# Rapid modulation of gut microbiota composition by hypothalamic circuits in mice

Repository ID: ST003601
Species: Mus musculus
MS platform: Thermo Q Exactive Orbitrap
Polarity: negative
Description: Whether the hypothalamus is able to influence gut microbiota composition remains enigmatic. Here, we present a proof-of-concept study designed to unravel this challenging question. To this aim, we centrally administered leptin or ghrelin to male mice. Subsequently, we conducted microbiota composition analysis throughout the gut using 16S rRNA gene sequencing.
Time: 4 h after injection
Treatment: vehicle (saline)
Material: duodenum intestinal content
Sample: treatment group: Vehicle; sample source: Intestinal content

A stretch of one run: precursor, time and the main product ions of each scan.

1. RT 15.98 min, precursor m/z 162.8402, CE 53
      M/Z         I
   61.988        11
   64.891         7
   91.990         9
  131.858         7
  162.841       100

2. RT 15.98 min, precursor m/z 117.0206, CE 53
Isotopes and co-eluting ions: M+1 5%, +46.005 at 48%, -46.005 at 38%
      M/Z         I
   54.970        10
   60.004        11
   73.030       100
   99.010        21
  117.021        21

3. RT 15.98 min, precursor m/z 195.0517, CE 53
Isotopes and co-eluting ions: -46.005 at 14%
      M/Z         I
   52.506        44
   53.781        39
   55.671        41
   60.706        49
   75.009       100
   75.791        48

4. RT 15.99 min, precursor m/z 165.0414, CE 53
      M/Z         I
   51.712        18
   55.838        19
   78.960        61
   84.812        20
   86.726        23
   87.683        28
   90.230        21
   96.961       100
  104.611        24
  141.539        22

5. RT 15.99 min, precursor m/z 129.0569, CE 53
      M/Z         I
   54.793        19
   59.295        21
   60.075        20
   64.377        25
   84.944       100
   91.990        30

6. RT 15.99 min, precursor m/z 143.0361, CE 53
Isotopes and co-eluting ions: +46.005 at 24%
      M/Z         I
   78.960       100
   79.031        44
   79.356        49
  115.762        54
  123.958        58
  135.492        49

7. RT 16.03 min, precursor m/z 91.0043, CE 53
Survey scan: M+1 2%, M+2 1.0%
      M/Z         I
   52.043        79
   67.728        89
   88.305       100

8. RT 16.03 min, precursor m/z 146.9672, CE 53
      M/Z         I
   61.988       100

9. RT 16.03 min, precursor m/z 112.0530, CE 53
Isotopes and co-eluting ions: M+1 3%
      M/Z         I
   51.955         5
   81.937         7
   91.993         9
  112.053       100

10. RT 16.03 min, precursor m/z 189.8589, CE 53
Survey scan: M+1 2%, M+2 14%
      M/Z         I
   61.988       100
   74.050         6
  143.867        69
  161.877        39

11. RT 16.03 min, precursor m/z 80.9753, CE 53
      M/Z         I
   55.105       100
   58.622        96
   75.694       100

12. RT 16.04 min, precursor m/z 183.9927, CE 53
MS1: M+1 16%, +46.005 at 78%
      M/Z         I
   57.976         9
   68.996       100
   69.999        57
  113.990        23

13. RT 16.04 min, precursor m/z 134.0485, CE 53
      M/Z         I
   54.685        15
   74.477        14
  100.290        17
  107.038        63
  134.049       100

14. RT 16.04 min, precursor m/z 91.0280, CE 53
      M/Z         I
   57.259        89
   81.521       100

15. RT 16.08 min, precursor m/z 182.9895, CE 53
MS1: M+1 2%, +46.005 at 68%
      M/Z         I
   68.996       100
  112.987        26

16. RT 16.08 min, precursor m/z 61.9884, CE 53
      M/Z         I
   61.988       100

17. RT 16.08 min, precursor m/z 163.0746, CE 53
      M/Z         I
   61.988        15
   71.046        11
   72.035        33
   86.046        19
   86.060        10
   91.991        20
   94.992         9
  100.058       100
  118.082        13
  131.128        10
  145.051        24
  163.075        69

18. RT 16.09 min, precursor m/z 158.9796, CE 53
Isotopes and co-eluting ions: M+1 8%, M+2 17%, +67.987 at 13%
      M/Z         I
   91.992        47
   96.014        22
  102.990       100
  106.121        24
  112.978        20
  130.985        84

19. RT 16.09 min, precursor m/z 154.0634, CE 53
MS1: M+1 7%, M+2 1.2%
      M/Z         I
   56.084        33
   68.067        38
   91.988        77
   91.993       100
   94.050        95
  108.012        40

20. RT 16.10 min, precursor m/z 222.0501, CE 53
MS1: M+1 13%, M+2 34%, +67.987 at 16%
      M/Z         I
   91.990        46
   93.047       100
  113.982        27
  137.037        26
  154.064        94

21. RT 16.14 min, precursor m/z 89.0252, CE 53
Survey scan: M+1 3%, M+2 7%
      M/Z         I
   62.688         2
   64.002         1
   87.009         3
   89.025       100

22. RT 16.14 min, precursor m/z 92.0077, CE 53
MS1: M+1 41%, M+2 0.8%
      M/Z         I
   57.461        81
   64.725        87
   73.864        81
   87.757       100

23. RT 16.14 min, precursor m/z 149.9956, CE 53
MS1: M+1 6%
      M/Z         I
   73.291        56
  104.112        62
  149.996       100

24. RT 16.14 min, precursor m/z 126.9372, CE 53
      M/Z         I
   82.946       100
   91.989        20
   91.994        23

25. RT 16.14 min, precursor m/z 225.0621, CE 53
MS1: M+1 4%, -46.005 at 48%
      M/Z         I
   52.070         2
   61.988       100
   91.987         3
   91.992         4
   98.044         4
   99.061         3
  120.019         3
  145.890         3

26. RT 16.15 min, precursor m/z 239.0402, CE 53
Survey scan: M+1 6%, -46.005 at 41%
      M/Z         I
   61.988       100
   93.047        35
  108.976        14
  136.881        15
  137.037        16
  154.064        29

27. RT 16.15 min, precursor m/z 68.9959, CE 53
      M/Z         I
   56.676       100

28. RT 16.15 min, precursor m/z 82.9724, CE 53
      M/Z         I
   67.886        89
   72.969       100

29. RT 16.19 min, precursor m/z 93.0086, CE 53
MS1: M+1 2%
      M/Z         I
   56.654        49
   58.198        45
   63.621        52
   84.226        49
   93.010       100

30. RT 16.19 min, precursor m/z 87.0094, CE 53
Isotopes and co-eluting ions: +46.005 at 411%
      M/Z         I
   54.811        39
   61.287        36
   79.220        42
   81.671        38
   87.010       100

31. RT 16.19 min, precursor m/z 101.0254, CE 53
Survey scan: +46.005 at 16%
      M/Z         I
   54.387        88
   56.580        78
   60.561        74
   71.549        95
   79.596        85
   97.976       100

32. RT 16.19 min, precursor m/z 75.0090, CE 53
      M/Z         I
   75.009       100

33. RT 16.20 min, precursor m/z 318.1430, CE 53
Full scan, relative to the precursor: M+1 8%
      M/Z         I
   64.048        72
   69.879        83
   93.047       100
  100.058       100
  116.021        83
  163.075        96

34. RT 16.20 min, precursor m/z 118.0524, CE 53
      M/Z         I
   51.046        27
   55.952        35
   60.915        36
   74.025       100
  118.053        37

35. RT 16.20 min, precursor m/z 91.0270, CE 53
      M/Z         I
   50.015       100

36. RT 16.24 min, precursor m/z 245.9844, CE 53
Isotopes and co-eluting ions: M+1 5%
      M/Z         I
   61.988       100

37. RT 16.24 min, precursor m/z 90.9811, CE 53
      M/Z         I
   51.183        75
   52.044        89
   56.420       100
   68.554        90

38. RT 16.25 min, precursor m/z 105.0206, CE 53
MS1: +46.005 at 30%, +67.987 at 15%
      M/Z         I
   59.014       100
   60.283        13
   79.116        15
   91.036        14
   91.992        18

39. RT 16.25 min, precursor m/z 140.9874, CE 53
      M/Z         I
   54.278        53
   56.545        47
   65.699        60
   67.983        55
   91.988        83
   91.994       100
  132.487        63

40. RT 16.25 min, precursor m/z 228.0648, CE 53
      M/Z         I
   78.960       100
   91.990        38
  118.845        31
  204.985        40
